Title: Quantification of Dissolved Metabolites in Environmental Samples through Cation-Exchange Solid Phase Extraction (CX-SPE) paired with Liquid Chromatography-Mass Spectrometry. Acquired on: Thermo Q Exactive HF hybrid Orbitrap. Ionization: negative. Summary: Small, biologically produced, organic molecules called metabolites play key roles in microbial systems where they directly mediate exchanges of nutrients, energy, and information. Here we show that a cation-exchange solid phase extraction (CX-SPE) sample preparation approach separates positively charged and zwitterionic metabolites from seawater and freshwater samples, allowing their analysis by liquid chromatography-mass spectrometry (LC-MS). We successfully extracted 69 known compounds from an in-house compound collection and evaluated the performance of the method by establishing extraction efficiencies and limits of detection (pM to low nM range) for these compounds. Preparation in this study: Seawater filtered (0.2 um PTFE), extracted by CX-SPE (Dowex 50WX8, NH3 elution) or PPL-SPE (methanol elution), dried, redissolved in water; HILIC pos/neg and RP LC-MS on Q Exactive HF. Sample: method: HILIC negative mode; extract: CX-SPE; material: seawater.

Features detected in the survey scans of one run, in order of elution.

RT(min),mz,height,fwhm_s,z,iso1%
15.86,156.894,1.0e5,21,-,-
15.87,240.871,1.6e5,14,-,-
15.87,161.894,7.3e4,15,-,-
15.92,139.006,6.7e4,12,-,-
15.92,95.975,3.8e4,31,-,-
15.96,116.928,3.1e5,17,-,-
16.00,139.937,4.4e4,67,-,-
16.02,212.133,5.9e4,20,-,-
16.02,116.982,5.5e4,38,-,-
16.04,139.006,8.1e4,42,-,-
16.04,251.106,4.1e4,7,-,-
16.07,61.017,1.1e5,13,-,-
16.07,109.941,5.7e4,72,-,-
16.09,61.027,3.9e4,7,-,-
16.10,61.998,5.5e4,13,-,-
16.17,117.018,2.9e5,15,-,-
16.17,141.000,1.0e5,39,-,-
16.17,157.011,5.1e4,21,-,-
16.17,196.903,5.1e4,18,-,-
16.19,161.009,8.6e4,16,-,-
16.20,212.020,5.6e4,11,-,-
16.24,117.928,2.6e5,9,-,-
16.24,99.925,1.3e5,25,-,-
16.24,131.044,4.0e4,48,-,-
16.24,157.086,3.9e4,31,-,-
16.25,66.009,2.8e5,18,-,-
16.25,65.997,2.5e5,18,-,-
16.25,125.035,1.6e5,17,-,-
16.25,100.039,1.2e5,259,-,-
16.25,94.004,8.6e4,8,-,-
16.25,118.926,7.6e4,19,-,-
16.25,76.003,7.3e4,20,-,-
16.25,192.911,7.0e4,21,-,-
16.25,143.915,6.5e4,28,-,-
16.27,123.056,3.2e5,230,-,-
16.27,134.894,2.6e5,24,-,-
16.27,195.906,2.1e5,26,-,-
16.27,174.067,8.8e4,19,-,-
16.27,120.019,8.7e4,17,-,-
16.27,69.008,8.3e4,24,-,-
16.27,115.029,6.6e4,13,-,-
16.27,147.056,5.6e4,6,-,-
16.27,172.071,5.4e4,21,-,-
16.27,223.074,4.5e4,24,-,-
16.27,192.078,3.9e4,30,-,-
16.27,244.084,3.9e4,25,-,-
16.29,272.884,1.5e5,23,-,-
16.29,125.899,7.7e4,5,-,-
16.29,169.834,4.1e4,57,-,-
16.29,257.116,3.8e4,26,-,-
16.30,61.027,5.0e4,8,-,-
16.32,136.891,8.2e4,23,-,-
16.33,114.935,8.9e4,33,-,-
16.35,61.017,1.4e5,9,-,-
16.35,114.933,1.3e5,18,-,-
16.40,212.132,6.8e4,61,-,-
16.42,61.027,5.7e4,34,-,-
16.45,227.329,4.4e4,51,-,-
16.50,136.942,1.6e5,44,-,-
16.50,110.939,9.7e4,50,-,-
16.50,440.862,3.9e4,87,-,-
16.52,61.010,3.8e4,9,-,-
16.55,141.000,8.9e4,19,-,-
16.56,125.035,1.5e5,18,-,-
16.63,61.036,6.0e4,49,-,-
16.65,218.105,4.6e4,26,-,-
16.70,61.017,6.0e4,7,-,-
16.73,114.935,9.9e4,101,-,-
16.73,244.084,4.3e4,32,-,-
16.76,242.105,4.9e4,32,-,-
16.76,61.010,4.1e4,10,-,-
16.76,246.100,4.0e4,41,-,-
16.78,120.019,9.7e4,6,-,-
16.78,178.062,9.2e4,15,-,-
16.78,141.000,7.9e4,11,-,-
16.78,230.069,4.4e4,21,-,-
16.78,135.039,3.8e4,11,-,-
16.80,96.056,1.9e5,28,-,-
16.80,113.035,1.3e5,56,-,-
16.80,108.056,1.1e5,57,-,-
16.80,127.051,9.0e4,42,-,-
16.80,94.004,8.9e4,18,-,-
16.80,158.035,7.0e4,19,-,-
16.80,131.993,6.7e4,16,-,-
16.80,190.062,4.7e4,18,-,-
16.80,170.047,4.6e4,30,-,-
16.80,125.071,4.1e4,11,-,-
16.80,112.003,3.9e4,25,-,-
16.80,127.014,3.9e4,24,-,-
16.81,61.036,4.0e4,6,-,-
16.90,191.020,1.5e5,273,-,-
16.91,212.017,6.3e4,46,-,-
16.93,99.925,8.1e4,52,-,-
16.93,61.018,6.7e4,9,-,-
16.93,157.012,6.6e4,57,-,-
16.93,61.027,5.7e4,8,-,-
16.93,138.987,4.0e4,126,-,-
16.95,96.976,3.1e5,8,-,-
16.96,123.030,4.0e4,14,-,-
16.96,260.929,3.8e4,56,-,-
16.98,61.001,2.6e5,8,-,-
16.98,116.934,5.1e4,96,-,-
17.03,227.333,4.0e4,20,-,-
17.05,137.940,1.1e5,45,-,-
17.06,96.976,3.2e5,11,-,-
17.08,94.040,8.0e4,6,-,-
17.08,97.003,5.1e4,6,-,-
17.08,164.057,4.0e4,46,-,-
17.08,168.041,3.8e4,31,-,-
17.10,212.133,5.5e4,23,-,-
17.10,212.016,4.0e4,14,-,-
17.23,360.889,5.8e4,15,-,-
17.26,61.027,5.0e4,22,-,-
17.28,298.914,5.2e4,60,-,-
17.30,61.001,2.7e5,4,-,-
17.30,212.018,7.3e4,21,-,-
17.30,93.020,6.9e4,5,-,-
17.30,157.086,3.9e4,53,-,-
17.31,92.050,1.7e5,649,-,-
17.33,198.954,1.2e5,171,-,-
17.33,84.990,4.2e4,30,-,-
17.33,61.005,3.8e4,19,-,-
17.35,61.116,1.9e5,13,-,-
17.35,61.017,7.9e4,5,-,-
17.35,212.132,6.5e4,28,-,-
17.35,211.277,5.4e4,35,-,-
17.35,212.878,5.2e4,35,-,-
17.35,426.861,4.9e4,42,-,-
17.36,141.000,1.2e5,59,-,-
17.36,269.116,3.7e4,12,-,-
17.39,117.020,9.4e4,19,-,-
17.39,185.046,6.2e4,6,-,-
17.39,170.047,5.3e4,18,-,-
17.39,182.047,5.0e4,52,-,-
17.39,158.055,4.4e4,48,-,-
17.39,160.070,4.3e4,86,-,-
17.39,197.083,4.2e4,23,-,-
17.39,137.071,3.8e4,55,-,-
17.43,176.065,3.8e4,23,-,-
17.44,209.009,1.3e5,8,-,-
17.44,61.017,1.2e5,12,-,-
17.44,61.003,7.9e4,13,-,-
17.46,108.032,3.8e4,26,-,-
17.49,96.984,9.8e4,158,-,-
17.49,320.896,9.4e4,149,-,-
17.49,230.069,4.4e4,38,-,-
17.51,61.996,2.5e5,14,-,-
17.51,258.922,6.4e4,111,-,-
17.51,61.036,6.4e4,44,-,-
17.51,178.073,3.9e4,40,-,-
17.53,61.001,2.9e5,8,-,-
17.53,227.332,4.2e4,33,-,-
17.53,61.009,3.7e4,10,-,-
17.58,138.030,1.2e5,29,-,-
17.58,61.027,5.5e4,35,-,-
17.58,215.069,4.5e4,106,-,-
17.63,139.006,6.7e4,72,-,-
17.69,260.929,4.6e4,18,-,-
17.71,244.084,3.8e4,46,-,-
17.71,346.873,3.8e4,33,-,-
17.76,96.976,3.2e5,21,-,-
17.76,61.010,4.4e4,15,-,-
17.79,143.915,9.3e4,4,-,-
17.84,141.000,8.9e4,6,-,-
17.86,230.069,5.7e4,12,-,-
17.86,212.134,5.1e4,11,-,-
17.87,339.905,3.7e4,25,-,-
17.92,115.029,1.0e5,11,-,-
17.94,110.939,8.0e4,41,-,-
17.97,61.001,3.1e5,8,-,-
18.02,220.936,5.4e4,104,-,-
18.07,61.996,2.5e5,37,-,-
18.10,61.027,5.4e4,13,-,-
18.10,125.899,5.3e4,22,-,-
18.14,114.935,7.9e4,9,-,-
18.15,206.068,4.4e4,75,-,-
18.15,227.332,4.3e4,18,-,-
18.15,195.052,3.7e4,65,-,-
18.17,96.976,3.2e5,13,-,-
18.17,201.089,4.8e4,7,-,-
18.17,246.100,4.6e4,13,-,-
18.17,112.003,4.2e4,79,-,-
18.17,187.081,4.0e4,65,-,-
18.19,212.131,5.9e4,25,-,-
18.19,96.019,3.8e4,20,-,-
18.25,141.000,1.1e5,42,-,-
18.27,114.935,8.6e4,4,-,-
18.27,94.040,5.6e4,21,-,-
18.27,61.027,4.9e4,7,-,-
18.28,98.024,3.1e5,130,-,-
18.28,94.004,1.4e5,6,-,-
18.28,123.019,1.4e5,19,-,-
18.28,104.024,1.1e5,13,-,-
18.28,76.003,9.5e4,13,-,-
18.28,212.018,6.0e4,81,-,-
18.28,61.004,4.9e4,21,-,-
18.28,164.057,4.7e4,32,-,-
18.28,149.072,4.6e4,15,-,-
18.28,146.047,4.3e4,22,-,-
18.28,136.015,4.1e4,19,-,-
